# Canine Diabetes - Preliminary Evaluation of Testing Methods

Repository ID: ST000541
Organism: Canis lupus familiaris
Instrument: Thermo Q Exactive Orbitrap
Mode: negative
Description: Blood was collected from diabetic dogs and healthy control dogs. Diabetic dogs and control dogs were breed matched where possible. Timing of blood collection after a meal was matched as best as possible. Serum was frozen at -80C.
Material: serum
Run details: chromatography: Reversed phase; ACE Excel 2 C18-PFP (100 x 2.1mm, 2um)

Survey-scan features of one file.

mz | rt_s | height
830.3327 | 39 | 8.3e4
728.3510 | 39 | 7.7e4
625.8682 | 39 | 7.4e4
787.8466 | 39 | 2.9e5
719.8588 | 39 | 2.7e5
716.8437 | 39 | 2.7e5
685.8658 | 39 | 2.7e5
113.9808 | 39 | 1.5e5
166.9432 | 39 | 9.4e4
704.8153 | 39 | 5.4e5
244.8880 | 39 | 4.2e5
304.9034 | 39 | 4.0e5
236.9160 | 39 | 2.7e5
246.8851 | 39 | 1.1e5
628.7962 | 40 | 5.8e5
146.9466 | 40 | 5.3e5
626.7988 | 40 | 5.0e5
368.8710 | 40 | 3.6e5
494.8178 | 40 | 3.5e5
294.8746 | 40 | 2.1e5
148.9436 | 40 | 2.1e5
176.9006 | 40 | 1.8e5
234.8589 | 40 | 1.8e5
226.8872 | 40 | 1.5e5
154.9187 | 40 | 1.4e5
484.7892 | 40 | 6.1e5
548.7828 | 40 | 5.7e5
426.8301 | 40 | 4.6e5
610.7356 | 40 | 4.5e5
666.6978 | 40 | 3.9e5
552.7772 | 40 | 3.6e5
606.7422 | 40 | 3.6e5
668.6940 | 40 | 3.1e5
284.8455 | 40 | 2.2e5
498.7672 | 40 | 1.2e5
542.7480 | 40 | 5.5e5
538.7542 | 40 | 4.8e5
658.6656 | 40 | 4.5e5
656.6691 | 40 | 4.3e5
596.7133 | 40 | 3.5e5
716.6249 | 40 | 2.2e5
660.6645 | 40 | 1.9e5
714.6287 | 40 | 1.7e5
312.8631 | 40 | 1.6e5
832.5400 | 40 | 1.6e5
372.8197 | 40 | 1.5e5
618.6603 | 40 | 1.3e5
654.6715 | 40 | 1.3e5
556.7262 | 40 | 1.2e5
648.6369 | 40 | 5.4e5
206.9726 | 40 | 4.6e5
592.6741 | 40 | 4.3e5
528.7257 | 40 | 4.1e5
576.6576 | 40 | 3.9e5
350.8111 | 40 | 3.8e5
646.6408 | 40 | 3.7e5
586.6850 | 40 | 3.5e5
534.7156 | 40 | 3.1e5
650.6344 | 40 | 2.9e5
476.7574 | 40 | 2.8e5
292.8520 | 40 | 2.5e5
706.5966 | 40 | 2.3e5
468.7256 | 40 | 2.0e5
158.9785 | 40 | 2.0e5
704.5978 | 40 | 1.7e5
673.6003 | 40 | 1.6e5
418.7984 | 40 | 1.4e5
585.6644 | 40 | 1.4e5
615.6420 | 40 | 1.3e5
756.5222 | 40 | 1.2e5
619.6580 | 40 | 1.2e5
643.6205 | 40 | 1.2e5
834.5380 | 40 | 1.1e5
826.5090 | 40 | 1.0e5
766.5504 | 40 | 1.0e5
524.6868 | 40 | 5.7e5
640.6065 | 40 | 4.2e5
518.6988 | 40 | 4.2e5
408.7695 | 40 | 3.8e5
636.6124 | 40 | 3.5e5
584.6431 | 40 | 2.9e5
150.9829 | 40 | 2.5e5
824.5074 | 40 | 2.2e5
690.5345 | 40 | 1.9e5
754.5298 | 40 | 1.8e5
595.5838 | 40 | 1.6e5
708.5923 | 40 | 1.6e5
614.6413 | 40 | 1.6e5
672.6017 | 40 | 1.5e5
764.5545 | 40 | 1.4e5
667.5881 | 40 | 1.4e5
810.4782 | 40 | 1.3e5
555.6848 | 40 | 1.3e5
565.6058 | 40 | 1.3e5
666.5917 | 40 | 1.3e5
176.9621 | 40 | 1.2e5
671.6029 | 40 | 1.2e5
556.6839 | 40 | 1.2e5
740.4761 | 40 | 1.1e5
487.6971 | 40 | 1.0e5
820.5124 | 40 | 9.1e4
574.6151 | 41 | 5.8e5
566.6272 | 41 | 3.8e5
812.4851 | 41 | 3.5e5
653.5428 | 41 | 2.3e5
808.4590 | 41 | 2.3e5
609.6281 | 41 | 2.2e5
546.6548 | 41 | 2.2e5
746.4948 | 41 | 2.0e5
569.6216 | 41 | 1.9e5
605.6127 | 41 | 1.9e5
342.7790 | 41 | 1.9e5
639.6070 | 41 | 1.9e5
694.5718 | 41 | 1.8e5
400.7374 | 41 | 1.8e5
279.8328 | 41 | 1.8e5
575.6348 | 41 | 1.8e5
168.8360 | 41 | 1.6e5
601.5980 | 41 | 1.5e5
681.5228 | 41 | 1.4e5
544.6560 | 41 | 1.3e5
664.5664 | 41 | 1.3e5
682.5070 | 41 | 1.2e5
635.5913 | 41 | 1.1e5
717.5113 | 41 | 1.0e5
594.6700 | 41 | 7.8e4
872.4397 | 41 | 7.7e4
628.5791 | 41 | 5.6e5
508.6704 | 41 | 3.5e5
516.6548 | 41 | 2.7e5
816.4756 | 41 | 2.4e5
466.6827 | 41 | 2.0e5
600.6013 | 41 | 1.9e5
652.5415 | 41 | 1.9e5
659.5534 | 41 | 1.8e5
551.6697 | 41 | 1.5e5
541.6401 | 41 | 1.4e5
545.6554 | 41 | 1.4e5
647.5924 | 41 | 9.3e4
862.4093 | 41 | 9.1e4
686.5394 | 41 | 3.6e5
696.5686 | 41 | 3.1e5
633.5944 | 41 | 2.7e5
598.6191 | 41 | 2.4e5
599.5995 | 41 | 2.2e5
800.4565 | 41 | 2.1e5
684.5389 | 41 | 2.1e5
576.6122 | 41 | 2.0e5
625.5628 | 41 | 2.0e5
663.5710 | 41 | 1.9e5
654.5368 | 41 | 1.9e5
517.6756 | 41 | 1.8e5
644.5514 | 41 | 1.8e5
668.5865 | 41 | 1.7e5
691.5516 | 41 | 1.7e5
590.5880 | 41 | 1.5e5
661.5739 | 41 | 1.4e5
656.5694 | 41 | 1.3e5
515.6781 | 41 | 1.3e5
704.5049 | 41 | 1.2e5
695.5220 | 41 | 9.4e4
799.4368 | 41 | 7.8e4
274.7919 | 41 | 6.1e5
804.4547 | 41 | 5.6e5
638.6080 | 41 | 5.6e5
468.6795 | 41 | 4.9e5
802.4587 | 41 | 4.9e5
586.5940 | 41 | 4.8e5
470.6771 | 41 | 4.7e5
350.7651 | 41 | 4.1e5
410.7211 | 41 | 3.6e5
458.6966 | 41 | 3.5e5
580.5604 | 41 | 3.0e5
626.5836 | 41 | 2.9e5
658.5586 | 41 | 2.7e5
526.6382 | 41 | 2.7e5
472.6750 | 41 | 2.7e5
604.6124 | 41 | 2.4e5
822.4214 | 41 | 2.3e5
627.5815 | 41 | 2.0e5
623.5646 | 41 | 1.9e5
657.5597 | 41 | 1.9e5
418.7527 | 41 | 1.9e5
608.6336 | 41 | 1.7e5
298.7975 | 41 | 1.7e5
581.6493 | 41 | 1.6e5
824.4173 | 41 | 1.5e5
700.5667 | 41 | 1.5e5
505.6501 | 41 | 1.3e5
596.5806 | 41 | 1.2e5
586.6401 | 41 | 1.2e5
474.6713 | 41 | 1.1e5
672.5539 | 41 | 1.1e5
836.3994 | 41 | 9.7e4
608.5851 | 41 | 8.9e4
354.7594 | 41 | 4.7e5
806.4551 | 41 | 4.5e5
224.8188 | 41 | 4.5e5
588.5930 | 41 | 3.8e5
362.7909 | 41 | 3.7e5
